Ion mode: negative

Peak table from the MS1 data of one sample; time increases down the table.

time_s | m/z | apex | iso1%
831 | 198.885 | 1.5e1 | -
831 | 270.855 | 1.3e1 | -
831 | 316.746 | 1.0e1 | -
831 | 189.847 | 9.1e0 | -
832 | 204.884 | 1.5e1 | -
832 | 163.882 | 8.1e0 | -
832 | 334.805 | 6.1e0 | -
833 | 156.886 | 3.3e1 | -
833 | 344.843 | 2.1e1 | -
833 | 713.166 | 1.6e1 | -
833 | 258.823 | 1.4e1 | -
833 | 176.885 | 1.0e1 | -
833 | 169.868 | 8.1e0 | -
834 | 298.801 | 1.3e1 | -
835 | 925.199 | 1.0e1 | -
835 | 236.865 | 8.5e0 | -
837 | 101.926 | 1.0e1 | -
837 | 178.882 | 8.5e0 | -
838 | 206.864 | 1.1e1 | -
838 | 173.886 | 7.1e0 | -
839 | 126.901 | 6.1e0 | -
840 | 240.860 | 2.2e1 | -
840 | 542.697 | 7.1e0 | -
841 | 144.883 | 2.3e1 | -
841 | 204.881 | 1.3e1 | -
841 | 158.934 | 8.6e0 | -
841 | 178.937 | 7.1e0 | -
842 | 144.918 | 1.9e1 | -
843 | 117.922 | 2.7e1 | -
843 | 182.927 | 1.0e1 | -
843 | 184.889 | 8.1e0 | -
844 | 202.883 | 3.2e1 | -
844 | 190.879 | 1.4e1 | -
844 | 123.963 | 9.1e0 | -
844 | 186.930 | 8.1e0 | -
844 | 220.820 | 5.1e0 | -
845 | 198.890 | 2.2e1 | -
845 | 160.926 | 1.8e1 | -
845 | 234.865 | 6.1e0 | -
845 | 236.809 | 5.1e0 | -
846 | 143.894 | 1.3e1 | -
846 | 319.745 | 9.4e0 | -
846 | 171.880 | 8.1e0 | -
847 | 102.930 | 2.7e1 | -
847 | 176.852 | 2.4e1 | -
847 | 104.926 | 1.3e1 | -
847 | 127.925 | 1.1e1 | -
847 | 265.138 | 7.1e0 | -
848 | 134.886 | 1.2e1 | -
849 | 201.884 | 2.5e1 | -
849 | 342.843 | 1.9e1 | -
849 | 353.193 | 8.1e0 | -
852 | 714.179 | 8.1e0 | -
853 | 204.883 | 1.7e1 | -
853 | 136.886 | 1.1e1 | -
854 | 178.842 | 1.6e1 | -
854 | 187.882 | 9.1e0 | -
854 | 208.862 | 7.1e0 | -
855 | 161.890 | 2.8e1 | -
855 | 244.850 | 2.2e1 | -
855 | 114.930 | 9.1e0 | -
856 | 180.932 | 2.4e1 | -
856 | 240.853 | 2.3e1 | -
856 | 113.921 | 1.3e1 | -
856 | 137.003 | 1.2e1 | -
856 | 254.841 | 8.1e0 | -
857 | 346.839 | 9.1e0 | -
857 | 129.922 | 5.7e0 | -
859 | 159.887 | 3.6e1 | -
859 | 242.891 | 1.6e1 | -
859 | 140.894 | 1.1e1 | -
859 | 237.860 | 8.1e0 | -
860 | 144.888 | 2.6e1 | -
860 | 167.966 | 1.1e1 | -
861 | 143.894 | 1.8e1 | -
861 | 240.860 | 1.7e1 | -
861 | 148.899 | 1.2e1 | -
862 | 117.924 | 2.4e1 | -
862 | 101.929 | 1.2e1 | -
862 | 165.896 | 5.1e0 | -
863 | 127.925 | 1.1e1 | -
864 | 102.932 | 1.8e1 | -
864 | 176.849 | 1.8e1 | -
865 | 242.854 | 2.0e1 | -
866 | 198.889 | 2.8e1 | -
866 | 714.166 | 1.1e1 | -
867 | 178.936 | 1.2e1 | -
868 | 353.183 | 2.9e1 | -
868 | 244.852 | 2.4e1 | -
868 | 293.175 | 1.2e1 | -
868 | 188.880 | 7.1e0 | -
869 | 279.228 | 1.5e1 | -
870 | 202.884 | 2.4e1 | -
870 | 242.849 | 2.3e1 | -
871 | 656.403 | 3.5e1 | 38
871 | 279.222 | 2.0e1 | -
872 | 238.853 | 1.7e1 | -
875 | 160.926 | 2.3e1 | -
875 | 146.890 | 2.2e1 | -
875 | 144.882 | 2.1e1 | -
